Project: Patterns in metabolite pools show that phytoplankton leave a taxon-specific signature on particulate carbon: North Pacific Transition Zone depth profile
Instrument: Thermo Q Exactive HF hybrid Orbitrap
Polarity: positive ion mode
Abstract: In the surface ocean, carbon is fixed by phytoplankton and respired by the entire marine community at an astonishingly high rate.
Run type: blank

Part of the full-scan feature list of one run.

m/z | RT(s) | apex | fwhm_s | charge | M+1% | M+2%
213.123 | 139 | 4.1e5 | 144 | - | - | -
140.082 | 139 | 2.5e5 | 31 | - | - | -
62.061 | 140 | 7.6e6 | 100 | 1 | 3 | -
128.082 | 140 | 2.5e5 | 18 | - | - | -
99.056 | 142 | 7.1e5 | 314 | - | - | -
260.113 | 145 | 1.2e7 | 37 | 1 | 11 | 1
257.153 | 152 | 1.1e6 | 14 | 1 | 9 | 7
341.104 | 152 | 1.1e6 | 10 | 1 | 7 | -
428.276 | 152 | 1.0e6 | 12 | 1 | 23 | -
74.097 | 153 | 1.3e7 | 11 | 1 | 4 | -
296.046 | 153 | 5.6e6 | 12 | 1 | 4 | -
149.014 | 153 | 7.2e5 | 10 | 1 | 5 | 42
269.035 | 153 | 5.3e5 | 12 | - | - | -
398.994 | 153 | 4.2e5 | 12 | - | - | -
112.051 | 159 | 3.3e5 | 9 | - | - | -
194.104 | 161 | 6.3e5 | 15 | 1 | 9 | -
123.056 | 162 | 2.6e5 | 13 | - | - | -
97.040 | 170 | 3.4e5 | 12 | - | - | -
101.071 | 181 | 2.1e6 | 266 | 1 | 4 | -
125.082 | 181 | 5.5e5 | 61 | - | - | -
166.061 | 185 | 3.1e5 | 13 | - | - | -
103.956 | 197 | 3.5e5 | 43 | - | - | -
144.982 | 198 | 2.0e7 | 66 | 1 | 4 | 44
84.064 | 198 | 4.6e5 | 91 | - | - | -
324.846 | 199 | 3.1e6 | 11 | 1 | 5 | 41
237.911 | 199 | 2.3e6 | 16 | 1 | 6 | -
322.848 | 199 | 2.1e6 | 12 | 1 | 6 | -
444.867 | 199 | 4.0e5 | 18 | - | - | -
442.869 | 199 | 3.7e5 | 18 | - | - | -
411.780 | 199 | 2.5e5 | 10 | - | - | -
165.009 | 199 | 2.5e5 | 39 | - | - | -
233.915 | 200 | 1.2e7 | 16 | 1 | 6 | 88
353.936 | 200 | 2.3e6 | 81 | 1 | 4 | 45
413.778 | 200 | 4.0e5 | 10 | - | - | -
279.890 | 200 | 4.0e5 | 80 | - | - | -
192.888 | 200 | 3.9e5 | 16 | - | - | -
277.890 | 200 | 3.0e5 | 79 | - | - | -
415.777 | 200 | 2.8e5 | 11 | - | - | -
219.899 | 200 | 2.6e5 | 18 | - | - | -
150.113 | 200 | 2.5e5 | 14 | - | - | -
221.898 | 200 | 2.4e5 | 19 | - | - | -
194.887 | 201 | 3.4e5 | 16 | - | - | -
87.092 | 201 | 3.1e5 | 4 | - | - | -
125.071 | 212 | 8.6e5 | 162 | - | - | -
252.109 | 212 | 8.4e5 | 23 | - | - | -
132.102 | 212 | 5.3e5 | 97 | - | - | -
114.092 | 212 | 4.4e5 | 57 | - | - | -
136.062 | 216 | 3.6e5 | 24 | - | - | -
206.139 | 217 | 2.8e5 | 38 | - | - | -
171.084 | 222 | 8.7e6 | 9 | 1 | 8 | -
153.074 | 222 | 5.4e6 | 9 | 1 | 7 | -
150.113 | 222 | 7.2e5 | 9 | 1 | 6 | -
170.100 | 222 | 2.9e5 | 12 | - | - | -
172.091 | 225 | 4.9e5 | 6 | - | - | -
154.080 | 225 | 3.3e5 | 7 | - | - | -
190.957 | 231 | 6.1e5 | 295 | 1 | 5 | -
139.050 | 231 | 2.4e5 | 35 | - | - | -
188.958 | 232 | 6.2e5 | 296 | - | - | -
121.040 | 232 | 2.4e5 | 31 | - | - | -
181.127 | 238 | 4.8e5 | 16 | - | - | -
61.040 | 241 | 7.2e5 | 124 | - | - | -
88.076 | 243 | 7.2e5 | 25 | 1 | 5 | -
112.051 | 244 | 3.0e5 | 24 | - | - | -
188.038 | 244 | 7.8e5 | 15 | 1 | 8 | 5
324.846 | 247 | 1.2e6 | 25 | 1 | 6 | 43
442.869 | 247 | 2.6e5 | 154 | - | - | -
233.915 | 248 | 6.6e6 | 143 | - | - | -
235.913 | 248 | 5.9e6 | 138 | 1 | 6 | 22
322.848 | 248 | 8.0e5 | 25 | - | - | -
234.918 | 251 | 3.7e5 | 76 | - | - | -
124.040 | 261 | 1.1e6 | 40 | 1 | 7 | -
383.153 | 261 | 4.3e5 | 26 | - | - | -
202.108 | 269 | 2.5e5 | 21 | - | - | -
268.104 | 273 | 6.7e6 | 23 | 1 | 11 | 1
479.192 | 273 | 1.2e6 | 24 | 1 | 20 | -
273.089 | 273 | 5.7e5 | 23 | 1 | 12 | -
214.065 | 277 | 5.6e5 | 54 | 1 | 9 | 6
188.038 | 277 | 5.0e5 | 15 | 1 | 8 | -
61.040 | 282 | 6.2e5 | 4 | - | - | -
154.053 | 282 | 2.8e5 | 14 | - | - | -
136.062 | 287 | 2.2e7 | 16 | 1 | 6 | -
250.988 | 287 | 4.1e6 | 458 | 1 | 2 | -
347.150 | 287 | 5.3e5 | 15 | - | - | -
137.059 | 287 | 4.1e5 | 15 | - | - | -
61.040 | 288 | 6.1e5 | 23 | - | - | -
265.004 | 293 | 4.7e5 | 372 | - | - | -
61.040 | 307 | 5.8e5 | 11 | - | - | -
92.037 | 310 | 3.9e5 | 433 | - | - | -
292.014 | 319 | 2.9e5 | 286 | - | - | -
268.014 | 320 | 4.5e5 | 438 | - | - | -
196.083 | 320 | 3.0e5 | 20 | 1 | 11 | -
444.271 | 323 | 2.6e5 | 256 | - | - | -
61.040 | 324 | 5.4e5 | 10 | - | - | -
132.102 | 325 | 5.8e5 | 83 | - | - | -
199.111 | 325 | 3.7e5 | 15 | - | - | -
154.053 | 326 | 3.4e6 | 15 | - | - | -
312.041 | 326 | 8.0e5 | 326 | - | - | -
215.106 | 326 | 7.5e5 | 15 | - | - | -
132.102 | 330 | 5.4e5 | 6 | - | - | -
277.890 | 332 | 2.6e5 | 90 | - | - | -
138.055 | 333 | 8.7e7 | 23 | 1 | 8 | -
90.092 | 333 | 1.2e6 | 153 | 1 | 6 | -
94.066 | 333 | 7.5e5 | 25 | 1 | 8 | -
104.071 | 333 | 6.4e5 | 13 | - | - | -
383.218 | 333 | 3.6e5 | 326 | - | - | -
139.052 | 334 | 3.6e5 | 22 | - | - | -
385.110 | 335 | 3.6e5 | 16 | 1 | 18 | -
140.059 | 337 | 3.3e5 | 25 | - | - | -
174.022 | 339 | 5.0e6 | 16 | 1 | 6 | 5
400.244 | 339 | 4.2e5 | 364 | - | - | -
235.075 | 339 | 3.8e5 | 15 | - | - | -
279.890 | 339 | 3.2e5 | 145 | - | - | -
196.004 | 339 | 2.5e5 | 16 | - | - | -
116.144 | 340 | 2.8e6 | 604 | 1 | 8 | -
158.118 | 340 | 2.8e5 | 29 | - | - | -
407.092 | 340 | 2.5e5 | 16 | - | - | -
181.102 | 348 | 9.5e5 | 25 | - | - | -
130.159 | 351 | 4.4e5 | 468 | - | - | -
118.123 | 352 | 7.8e5 | 20 | 1 | 7 | -
184.064 | 356 | 2.4e5 | 29 | - | - | -
166.086 | 359 | 6.9e5 | 33 | 1 | 9 | -
120.081 | 361 | 5.1e5 | 31 | - | - | -
174.137 | 368 | 2.5e5 | 24 | - | - | -
656.253 | 369 | 4.0e5 | 47 | 1 | 32 | -
276.196 | 371 | 2.5e5 | 434 | - | - | -
125.082 | 375 | 5.9e5 | 308 | - | - | -
188.092 | 375 | 2.8e5 | 21 | - | - | -
110.072 | 382 | 5.1e5 | 222 | - | - | -
239.139 | 385 | 4.9e5 | 235 | - | - | -
124.087 | 387 | 1.8e6 | 436 | - | - | -
137.046 | 388 | 5.0e6 | 23 | 1 | 6 | -
232.118 | 388 | 3.9e5 | 24 | 1 | 11 | -
125.071 | 389 | 8.8e5 | 154 | - | - | -
61.040 | 389 | 6.6e5 | 69 | - | - | -
198.099 | 390 | 3.1e5 | 22 | - | - | -
150.078 | 391 | 4.1e5 | 15 | - | - | -
99.056 | 394 | 7.3e5 | 167 | - | - | -
98.072 | 396 | 4.4e5 | 351 | - | - | -
228.098 | 399 | 4.9e5 | 19 | 1 | 13 | 8
439.186 | 399 | 2.4e5 | 19 | 1 | 21 | -
144.102 | 403 | 5.8e6 | 23 | 1 | 7 | -
212.139 | 406 | 5.8e5 | 25 | 1 | 12 | -
132.102 | 407 | 5.7e6 | 23 | 1 | 7 | -
401.125 | 413 | 3.7e5 | 14 | - | - | -
429.005 | 413 | 2.6e5 | 22 | - | - | -
151.144 | 413 | 3.3e6 | 14 | 1 | 7 | -
184.064 | 413 | 6.7e5 | 15 | 1 | 6 | 6
61.040 | 413 | 6.1e5 | 19 | - | - | -
127.073 | 413 | 5.7e5 | 13 | - | - | -
77.073 | 413 | 2.6e5 | 21 | - | - | -
76.076 | 414 | 7.0e7 | 21 | 1 | 0 | -
77.080 | 415 | 2.5e6 | 21 | - | - | -
285.145 | 418 | 4.5e6 | 24 | 1 | 14 | 2
112.051 | 419 | 1.3e7 | 12 | 1 | 4 | 1
223.094 | 419 | 5.5e5 | 9 | 1 | 10 | -
323.138 | 419 | 3.9e5 | 13 | 1 | 12 | -
196.108 | 419 | 3.0e5 | 28 | - | - | -
157.097 | 422 | 2.7e6 | 20 | 1 | 6 | -
160.097 | 423 | 4.4e5 | 21 | - | - | -
86.097 | 424 | 2.5e5 | 22 | - | - | -
106.087 | 427 | 1.0e6 | 19 | - | - | -
109.076 | 427 | 6.7e5 | 248 | - | - | -
162.113 | 428 | 1.8e6 | 19 | 1 | 8 | -
152.071 | 428 | 1.6e6 | 17 | - | - | -
126.066 | 434 | 1.4e6 | 259 | - | - | -
61.040 | 438 | 7.0e5 | 36 | - | - | -
179.005 | 438 | 4.7e5 | 19 | - | - | -
189.123 | 438 | 2.8e5 | 22 | - | - | -
657.255 | 440 | 3.2e5 | 51 | - | - | -
118.181 | 446 | 2.8e5 | 7 | - | - | -
442.869 | 446 | 2.4e5 | 61 | - | - | -
118.122 | 446 | 2.4e5 | 16 | - | - | -
118.086 | 448 | 4.5e8 | 16 | 1 | 6 | -
119.084 | 448 | 1.6e6 | 16 | - | - | -
204.123 | 448 | 1.6e6 | 21 | - | - | -
186.124 | 448 | 1.3e6 | 161 | - | - | -
324.846 | 448 | 5.8e5 | 48 | - | - | -
235.165 | 448 | 4.2e5 | 13 | - | - | -
444.867 | 448 | 2.4e5 | 46 | - | - | -
140.068 | 448 | 2.4e5 | 14 | - | - | -
141.066 | 448 | 4.2e6 | 15 | 1 | 7 | -
90.092 | 448 | 8.0e5 | 147 | - | - | -
550.709 | 449 | 4.7e5 | 38 | 2 | 57 | -
445.165 | 450 | 2.3e6 | 52 | 1 | 16 | 7
117.756 | 450 | 3.9e5 | 15 | - | - | -
165.009 | 450 | 2.5e5 | 259 | - | - | -
656.253 | 451 | 1.1e6 | 48 | - | - | -
423.183 | 452 | 1.8e6 | 125 | - | - | -
133.099 | 452 | 1.0e6 | 15 | - | - | -
339.621 | 452 | 4.1e5 | 41 | 2 | 40 | -
87.094 | 452 | 3.5e5 | 16 | - | - | -
242.150 | 453 | 2.4e5 | 20 | - | - | -
86.097 | 454 | 2.8e5 | 19 | - | - | -
248.132 | 454 | 2.4e5 | 16 | - | - | -
445.667 | 455 | 2.5e5 | 34 | 1 | 22 | -
131.118 | 459 | 3.2e5 | 172 | - | - | -
164.057 | 459 | 3.0e5 | 20 | - | - | -
268.104 | 459 | 2.5e5 | 16 | - | - | -
101.071 | 459 | 1.3e6 | 140 | - | - | -
136.051 | 459 | 5.3e5 | 22 | - | - | -
114.092 | 459 | 4.9e5 | 302 | - | - | -
152.057 | 459 | 4.8e5 | 15 | - | - | -
153.077 | 460 | 2.3e6 | 8 | - | - | -
150.058 | 460 | 5.4e5 | 22 | - | - | -
198.076 | 461 | 2.8e5 | 15 | - | - | -
153.077 | 466 | 2.0e6 | 6 | 1 | 7 | -
139.143 | 469 | 6.7e5 | 17 | 1 | 7 | -
160.097 | 470 | 6.7e5 | 19 | 1 | 9 | -
269.088 | 472 | 4.8e5 | 17 | 1 | 11 | -
137.046 | 473 | 1.5e6 | 19 | - | - | -
116.119 | 473 | 2.7e5 | 65 | - | - | -
141.031 | 477 | 9.7e5 | 12 | - | - | -
188.071 | 477 | 2.4e5 | 15 | - | - | -
201.025 | 478 | 3.1e6 | 12 | 1 | 6 | 9
138.055 | 479 | 3.9e7 | 14 | 1 | 7 | -
61.040 | 479 | 8.8e5 | 27 | - | - | -
109.076 | 480 | 4.4e5 | 4 | - | - | -
205.089 | 481 | 4.6e6 | 16 | 1 | 10 | 4
94.066 | 481 | 2.8e5 | 23 | - | - | -
273.148 | 483 | 1.4e6 | 148 | - | - | -
63.064 | 485 | 3.3e5 | 285 | - | - | -
111.056 | 488 | 4.2e5 | 104 | - | - | -
172.116 | 488 | 3.8e5 | 212 | - | - | -
176.128 | 488 | 3.8e5 | 18 | 1 | 9 | -
139.018 | 488 | 3.6e5 | 64 | - | - | -
347.145 | 490 | 1.2e7 | 16 | 1 | 15 | 2
112.051 | 491 | 1.3e6 | 13 | 1 | 5 | -
244.093 | 491 | 7.0e5 | 11 | 1 | 11 | -
424.186 | 491 | 3.3e5 | 121 | - | - | -
257.153 | 491 | 2.9e5 | 161 | - | - | -
455.181 | 492 | 3.2e5 | 12 | 1 | 21 | -
213.094 | 492 | 2.7e5 | 31 | - | - | -
250.051 | 494 | 3.8e5 | 112 | - | - | -
177.058 | 495 | 2.7e6 | 14 | 1 | 7 | 5
143.082 | 495 | 1.5e6 | 16 | - | - | -
175.108 | 495 | 1.5e6 | 28 | - | - | -
61.040 | 497 | 9.0e5 | 23 | - | - | -
158.081 | 498 | 5.2e5 | 28 | 1 | 8 | -
171.113 | 498 | 4.2e6 | 250 | - | - | -
83.061 | 499 | 9.6e6 | 775 | 1 | 4 | -
209.084 | 499 | 1.4e6 | 15 | 1 | 14 | 6
170.118 | 499 | 4.3e5 | 16 | - | - | -
129.102 | 499 | 3.5e5 | 86 | - | - | -
99.056 | 501 | 5.4e5 | 92 | - | - | -
122.081 | 503 | 3.3e6 | 12 | 1 | 4 | -
153.054 | 503 | 4.8e5 | 13 | - | - | -
152.057 | 504 | 2.8e7 | 13 | 1 | 5 | -
174.039 | 504 | 1.5e6 | 14 | 1 | 6 | -
333.169 | 504 | 7.5e5 | 14 | 1 | 14 | -
162.113 | 505 | 2.3e7 | 16 | 1 | 8 | 1
213.109 | 505 | 6.6e5 | 14 | 1 | 8 | -
596.215 | 505 | 4.8e5 | 14 | 1 | 31 | 11
385.127 | 505 | 4.7e5 | 13 | 1 | 16 | -
363.145 | 505 | 4.0e5 | 13 | 1 | 16 | -
303.106 | 505 | 3.1e5 | 9 | 1 | 16 | -
627.187 | 505 | 3.0e5 | 7 | 1 | 29 | -
221.084 | 505 | 3.0e5 | 16 | - | - | -
135.030 | 505 | 2.9e5 | 14 | - | - | -
153.041 | 505 | 2.5e5 | 13 | - | - | -
241.030 | 506 | 1.5e6 | 14 | - | - | -
325.088 | 506 | 5.1e5 | 10 | - | - | -
104.071 | 507 | 2.0e6 | 80 | - | - | -
145.050 | 508 | 5.7e5 | 14 | - | - | -
285.145 | 508 | 2.0e7 | 16 | 1 | 14 | 2
243.027 | 508 | 5.5e5 | 14 | - | - | -
144.102 | 508 | 4.5e5 | 16 | - | - | -
148.097 | 509 | 5.8e6 | 15 | 1 | 7 | -
146.118 | 509 | 6.3e5 | 15 | - | - | -
125.071 | 510 | 6.6e5 | 33 | - | - | -
550.709 | 511 | 4.5e5 | 14 | 2 | 42 | -
121.032 | 512 | 1.5e8 | 12 | 1 | 4 | 5
168.069 | 512 | 7.5e5 | 15 | - | - | -
236.149 | 514 | 1.0e7 | 16 | 1 | 11 | 1
234.077 | 514 | 3.3e6 | 117 | - | - | -
122.032 | 514 | 1.2e6 | 13 | - | - | -
139.018 | 514 | 4.8e5 | 54 | - | - | -
657.255 | 514 | 3.1e5 | 29 | - | - | -
165.058 | 516 | 2.5e7 | 15 | 1 | 6 | 4
147.047 | 516 | 1.4e7 | 14 | 1 | 7 | 5
180.102 | 516 | 4.5e6 | 15 | 1 | 11 | -
173.092 | 516 | 3.3e5 | 16 | - | - | -
139.050 | 516 | 2.9e5 | 13 | - | - | -
235.081 | 516 | 2.5e5 | 115 | - | - | -
72.081 | 517 | 4.1e5 | 22 | - | - | -
160.097 | 519 | 2.2e7 | 14 | 1 | 7 | -
175.079 | 519 | 2.5e5 | 13 | - | - | -
189.123 | 520 | 1.7e6 | 15 | 1 | 10 | 3
61.040 | 520 | 9.0e5 | 10 | - | - | -
194.085 | 520 | 4.9e5 | 158 | - | - | -
80.132 | 520 | 4.3e5 | 6 | - | - | -
190.108 | 521 | 3.0e5 | 24 | 1 | 12 | -
62.061 | 522 | 1.1e7 | 351 | - | - | -
143.082 | 522 | 2.2e6 | 15 | 1 | 7 | 2
166.086 | 522 | 8.3e5 | 14 | 1 | 10 | -
88.076 | 522 | 4.5e5 | 61 | - | - | -
130.050 | 522 | 3.1e5 | 18 | - | - | -
126.137 | 523 | 1.4e6 | 18 | - | - | -
98.072 | 523 | 4.9e5 | 74 | - | - | -
106.087 | 523 | 4.7e5 | 20 | - | - | -
80.132 | 523 | 4.5e5 | 13 | - | - | -
130.086 | 524 | 5.2e5 | 14 | 1 | 8 | -
141.031 | 525 | 8.3e5 | 13 | 1 | 5 | -
228.134 | 525 | 1.2e6 | 15 | - | - | -
125.071 | 528 | 7.9e5 | 75 | - | - | -
87.092 | 528 | 5.9e5 | 4 | - | - | -
109.076 | 528 | 5.4e5 | 98 | - | - | -
97.077 | 528 | 5.3e5 | 314 | - | - | -
338.342 | 528 | 4.2e5 | 149 | - | - | -
113.071 | 528 | 3.2e5 | 130 | - | - | -
123.028 | 528 | 3.1e5 | 4 | - | - | -
127.087 | 528 | 2.5e5 | 30 | - | - | -
61.040 | 529 | 9.4e5 | 40 | - | - | -
198.124 | 529 | 4.2e5 | 17 | 1 | 10 | -
239.095 | 534 | 1.0e6 | 16 | 1 | 9 | -
194.118 | 535 | 5.9e5 | 196 | - | - | -
138.055 | 538 | 5.1e5 | 4 | - | - | -
178.107 | 539 | 7.6e5 | 15 | - | - | -
155.082 | 540 | 2.0e7 | 15 | 1 | 8 | -
146.081 | 540 | 1.2e6 | 19 | 1 | 8 | -
127.050 | 540 | 2.6e5 | 16 | - | - | -
138.055 | 543 | 3.1e5 | 6 | - | - | -
158.118 | 544 | 3.4e5 | 15 | 1 | 10 | -
70.066 | 546 | 1.4e6 | 15 | 1 | 6 | -
116.071 | 547 | 1.7e7 | 16 | 1 | 5 | -
77.110 | 547 | 5.9e5 | 14 | - | - | -
123.115 | 550 | 9.4e6 | 14 | 1 | 6 | -
122.109 | 550 | 2.3e6 | 15 | - | - | -
327.159 | 550 | 5.8e5 | 15 | 1 | 15 | 5
207.069 | 550 | 4.9e5 | 15 | 1 | 11 | -
121.102 | 551 | 5.3e5 | 15 | - | - | -
334.202 | 551 | 3.5e5 | 13 | 1 | 14 | -
284.099 | 551 | 2.9e5 | 13 | 1 | 17 | -
177.058 | 553 | 1.5e6 | 26 | 1 | 8 | 4
190.144 | 554 | 3.7e5 | 14 | - | - | -
231.134 | 554 | 3.2e5 | 186 | - | - | -
233.915 | 559 | 2.4e6 | 17 | 1 | 6 | 84
144.102 | 559 | 5.9e5 | 19 | 1 | 10 | -
198.089 | 559 | 3.2e5 | 16 | - | - | -
222.113 | 559 | 2.6e5 | 97 | 1 | 14 | -
152.071 | 560 | 2.4e6 | 23 | 1 | 10 | 5
139.050 | 561 | 3.4e5 | 13 | - | - | -
237.911 | 563 | 4.8e5 | 17 | - | - | -
110.072 | 564 | 3.4e5 | 75 | - | - | -
234.077 | 565 | 2.9e6 | 25 | 1 | 8 | -
139.018 | 565 | 5.7e5 | 39 | - | - | -
353.936 | 566 | 1.7e6 | 19 | 1 | 4 | 43
445.165 | 566 | 8.9e5 | 16 | 1 | 17 | 8
161.063 | 568 | 1.7e6 | 15 | 1 | 9 | 4
273.148 | 569 | 1.6e6 | 22 | 1 | 11 | -
303.155 | 569 | 7.0e5 | 15 | - | - | -
125.082 | 569 | 3.2e5 | 87 | - | - | -
423.183 | 570 | 1.3e6 | 21 | - | - | -
88.076 | 571 | 4.0e5 | 52 | - | - | -
182.094 | 571 | 3.7e5 | 17 | - | - | -
143.082 | 572 | 3.4e6 | 13 | 1 | 6 | -
257.153 | 572 | 3.2e5 | 23 | - | - | -
213.094 | 572 | 2.9e5 | 12 | - | - | -
61.040 | 573 | 8.3e5 | 18 | - | - | -
129.102 | 573 | 4.2e5 | 72 | - | - | -
166.086 | 574 | 2.1e6 | 14 | 1 | 9 | -
292.036 | 574 | 2.6e5 | 15 | - | - | -
132.102 | 575 | 6.9e7 | 15 | 1 | 7 | -
212.095 | 575 | 6.8e7 | 214 | 1 | 7 | 5
151.042 | 575 | 3.0e6 | 14 | 1 | 6 | 5
114.092 | 575 | 4.9e5 | 53 | - | - | -
133.099 | 575 | 3.0e5 | 16 | - | - | -
282.279 | 575 | 3.0e5 | 140 | - | - | -
246.097 | 579 | 8.9e6 | 17 | 1 | 11 | -
160.097 | 579 | 8.1e5 | 16 | - | - | -
178.123 | 579 | 3.8e5 | 78 | - | - | -
213.094 | 580 | 3.0e5 | 47 | - | - | -
182.081 | 584 | 6.5e5 | 20 | 1 | 11 | -
101.071 | 586 | 7.6e5 | 4 | - | - | -
136.051 | 590 | 1.3e7 | 17 | - | - | -
131.070 | 590 | 4.5e6 | 9 | 1 | 6 | -
138.047 | 590 | 7.1e5 | 16 | - | - | -
181.069 | 590 | 4.5e5 | 18 | - | - | -
193.089 | 590 | 1.9e7 | 9 | 1 | 9 | 4
90.092 | 590 | 6.3e5 | 16 | - | - | -
162.113 | 591 | 9.0e6 | 24 | 1 | 8 | -
134.643 | 591 | 2.6e5 | 12 | - | - | -
117.055 | 591 | 2.6e5 | 11 | - | - | -
135.454 | 591 | 2.5e5 | 11 | - | - | -
135.047 | 592 | 2.3e8 | 16 | - | - | -
137.043 | 592 | 1.1e7 | 16 | - | - | -
136.047 | 592 | 1.8e6 | 16 | - | - | -
63.027 | 592 | 8.9e5 | 17 | - | - | -
101.071 | 593 | 7.0e5 | 7 | - | - | -
223.064 | 593 | 5.0e5 | 16 | 1 | 15 | -
179.074 | 596 | 9.5e6 | 19 | 1 | 8 | 1
160.133 | 597 | 7.1e5 | 17 | 1 | 9 | -
147.100 | 597 | 3.9e5 | 35 | - | - | -
271.129 | 598 | 1.4e6 | 16 | - | - | -
191.074 | 600 | 5.5e5 | 17 | - | - | -
146.118 | 600 | 1.4e7 | 18 | 1 | 8 | -
129.066 | 602 | 9.5e6 | 16 | 1 | 6 | -
101.071 | 602 | 7.0e5 | 44 | - | - | -
303.155 | 602 | 7.9e5 | 13 | 1 | 15 | -
246.097 | 605 | 2.6e7 | 9 | 1 | 11 | 1
84.081 | 605 | 8.2e5 | 389 | - | - | -
